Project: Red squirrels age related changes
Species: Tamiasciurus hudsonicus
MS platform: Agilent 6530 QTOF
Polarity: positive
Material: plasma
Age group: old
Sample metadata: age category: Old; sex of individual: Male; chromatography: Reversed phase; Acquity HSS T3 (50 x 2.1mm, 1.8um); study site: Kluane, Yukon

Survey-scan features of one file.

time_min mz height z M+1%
8.04 353.502 3.0e3 3 56
8.05 286.213 8.1e3 1 21
8.05 388.255 7.4e3 1 20
8.06 371.228 6.5e3 - -
8.06 128.107 4.4e3 - -
8.09 274.177 4.6e3 1 18
8.10 247.108 1.4e4 1 17
8.10 269.091 7.8e3 1 18
8.14 546.277 8.1e3 2 53
8.19 215.176 1.0e4 1 12
8.30 142.966 3.1e3 - -
8.30 251.104 5.9e3 1 22
8.45 171.101 3.1e3 1 19
8.45 157.086 1.8e4 - -
8.45 175.097 6.0e3 1 12
8.46 240.151 3.7e3 - -
8.54 495.270 5.7e3 1 24
8.54 629.773 3.2e3 2 70
8.55 420.184 1.2e4 3 68
8.55 414.861 7.1e3 3 55
8.55 415.524 5.1e3 3 61
8.55 425.507 4.5e3 3 56
8.55 407.534 4.3e3 3 55
8.55 621.789 1.4e4 2 70
8.59 176.072 5.1e3 - -
8.62 427.091 8.5e3 - -
8.62 431.103 5.8e3 - -
8.64 182.565 1.9e4 2 26
8.64 741.243 3.0e3 - -
8.65 234.079 1.0e4 2 25
8.65 747.211 4.1e3 1 49
8.65 271.084 7.6e3 - -
8.65 385.106 7.4e3 1 25
8.65 221.132 4.1e3 1 22
8.66 265.123 1.9e4 1 23
8.66 366.126 1.8e4 2 48
8.66 299.165 1.0e4 1 28
8.66 301.144 7.9e3 1 20
8.66 297.149 6.5e3 1 33
8.66 347.150 6.4e3 1 26
8.66 203.080 5.1e3 2 27
8.66 885.334 4.8e3 2 106
8.66 737.255 4.3e3 1 55
8.66 237.129 4.2e3 1 28
8.66 675.279 2.8e3 1 49
8.67 539.193 1.8e4 2 67
8.67 301.147 7.2e3 1 22
8.67 386.636 6.9e3 2 59
8.67 203.077 4.6e3 2 30
8.67 213.566 3.7e3 - -
8.68 639.308 1.3e4 2 63
8.68 483.123 2.9e3 - -
8.69 447.075 3.2e3 - -
8.70 212.091 1.7e4 - -
8.70 773.231 4.4e3 - -
8.70 429.089 3.4e3 - -
8.72 181.085 3.5e3 - -
8.72 211.096 3.0e3 - -
8.73 213.107 5.2e3 - -
8.74 269.139 3.9e3 - -
8.86 415.254 6.5e3 1 22
8.86 432.280 8.0e3 1 22
8.89 241.106 3.7e3 - -
8.91 126.978 4.4e3 - -
8.92 361.142 4.1e3 1 22
8.99 229.191 2.8e3 - -
9.06 183.099 1.3e4 1 15
9.06 143.107 1.0e4 1 12
9.06 125.097 8.2e3 - -
9.06 384.166 6.0e3 1 25
9.06 97.102 3.8e3 - -
9.06 349.165 3.7e3 1 28
9.07 366.192 1.8e4 1 22
9.07 285.149 1.7e4 1 20
9.07 719.304 7.2e3 1 48
9.07 241.157 7.1e3 - -
9.07 235.088 6.0e3 2 26
9.11 619.330 3.0e3 1 34
9.20 216.159 3.3e3 - -
9.38 193.084 3.2e3 - -
9.41 753.346 3.6e3 2 81
9.43 922.010 1.1e4 - -
9.44 212.093 1.7e4 1 16
9.53 225.112 3.5e3 1 19
9.57 481.263 1.8e4 1 23
9.57 476.306 7.0e3 1 23
9.57 459.281 5.9e3 1 26
9.58 181.084 3.6e3 - -
9.63 276.127 6.5e3 1 16
9.67 548.889 3.8e3 3 67
9.68 538.245 1.4e4 3 92
9.68 530.917 1.2e4 3 73
9.68 538.577 1.2e4 3 65
9.68 543.565 7.1e3 3 81
9.69 806.863 9.4e3 2 98
9.71 143.960 3.1e3 - -
9.71 382.665 3.7e3 2 48
9.72 514.872 1.1e4 - -
9.72 510.883 4.8e3 3 62
9.72 511.888 3.8e3 3 66
9.72 783.295 3.0e3 2 71
9.72 771.805 2.9e3 - -
9.73 515.206 1.8e4 3 65
9.73 764.322 1.2e4 2 70
9.73 767.328 1.0e4 2 75
9.73 244.191 8.5e3 1 15
9.73 772.307 4.6e3 2 58
9.77 269.147 5.3e3 - -
9.77 232.099 3.5e3 - -
9.79 231.134 3.4e3 - -
9.80 253.116 1.1e4 - -
9.83 215.139 3.9e3 - -
9.85 227.126 3.0e3 1 15
9.86 241.106 3.3e3 1 16
9.92 195.100 4.2e3 - -
9.96 403.209 3.4e3 1 30
9.96 143.962 3.0e3 - -
10.07 199.129 5.9e3 - -
10.16 199.096 3.7e3 - -
10.21 208.134 4.7e3 - -
10.21 525.289 1.4e4 1 25
10.21 520.334 5.7e3 1 30
10.21 503.307 4.5e3 1 28
10.23 180.159 4.3e3 - -
10.23 247.085 3.6e3 - -
10.24 89.060 1.2e4 1 6
10.24 101.097 5.2e3 1 10
10.25 247.087 4.0e3 - -
10.27 143.071 7.8e3 1 12
10.27 175.097 7.3e3 1 13
10.29 220.137 5.3e3 - -
10.31 195.101 5.0e3 - -
10.36 641.806 4.5e3 2 52
10.37 433.528 4.7e3 3 77
10.37 428.208 4.4e3 3 68
10.38 428.205 3.9e3 3 77
10.39 207.159 7.9e3 1 12
10.39 131.107 3.5e3 - -
10.41 186.091 3.1e3 - -
10.42 164.107 6.4e3 - -
10.45 143.960 3.3e3 - -
10.52 131.106 3.1e3 - -
10.53 207.159 5.8e3 - -
10.56 285.132 9.2e3 1 14
10.56 245.138 4.4e3 1 15
10.57 532.749 7.1e3 2 64
10.58 543.739 3.5e3 2 64
10.61 130.065 5.6e3 - -
10.61 212.070 3.9e3 - -
10.61 172.077 3.0e3 - -
10.65 227.125 3.2e3 - -
10.75 250.148 3.5e3 - -
10.76 184.993 3.1e3 1 21
10.79 569.315 9.1e3 1 31
10.79 296.153 4.2e3 2 21
10.79 547.334 3.3e3 - -
10.80 564.359 4.3e3 1 29
10.81 233.079 9.0e3 1 14
10.81 83.049 3.5e3 - -
10.82 179.105 7.6e3 1 11
10.83 171.149 4.6e3 - -
10.85 392.703 5.8e3 2 54
10.86 337.129 5.2e3 1 14
10.87 337.126 4.1e3 - -
10.87 315.145 3.8e3 1 21
10.88 247.095 6.0e3 1 15
10.94 208.087 3.4e3 - -
10.95 206.139 1.0e4 1 15
10.95 284.059 7.1e3 - -
10.95 97.102 5.1e3 1 10
10.95 135.078 3.2e3 - -
10.95 431.138 3.1e3 - -
10.95 126.092 2.9e3 - -
10.96 189.113 1.7e4 1 12
10.96 125.096 1.5e4 - -
10.96 134.547 1.1e4 - -
10.96 415.165 9.2e3 1 23
10.96 421.182 8.2e3 - -
10.96 603.270 6.6e3 1 35
10.96 233.078 5.7e3 - -
10.96 203.128 4.7e3 1 16
10.96 125.543 4.0e3 - -
10.96 283.053 4.0e3 - -
10.96 189.112 1.7e4 1 12
10.96 227.062 8.3e3 1 14
10.96 268.087 5.4e3 - -
10.96 153.092 3.8e3 - -
10.96 245.097 3.7e3 - -
10.96 208.090 2.9e3 - -
10.97 222.113 3.0e3 - -
11.11 436.213 5.5e3 1 29
11.11 255.122 3.5e3 - -
11.12 251.126 4.6e3 1 22
11.14 201.112 8.1e3 1 14
11.14 224.107 3.1e3 - -
11.15 180.066 3.8e3 - -
11.15 218.139 3.6e3 - -
11.20 252.631 4.4e3 2 54
11.23 184.992 3.4e3 - -
11.25 209.095 7.8e3 1 18
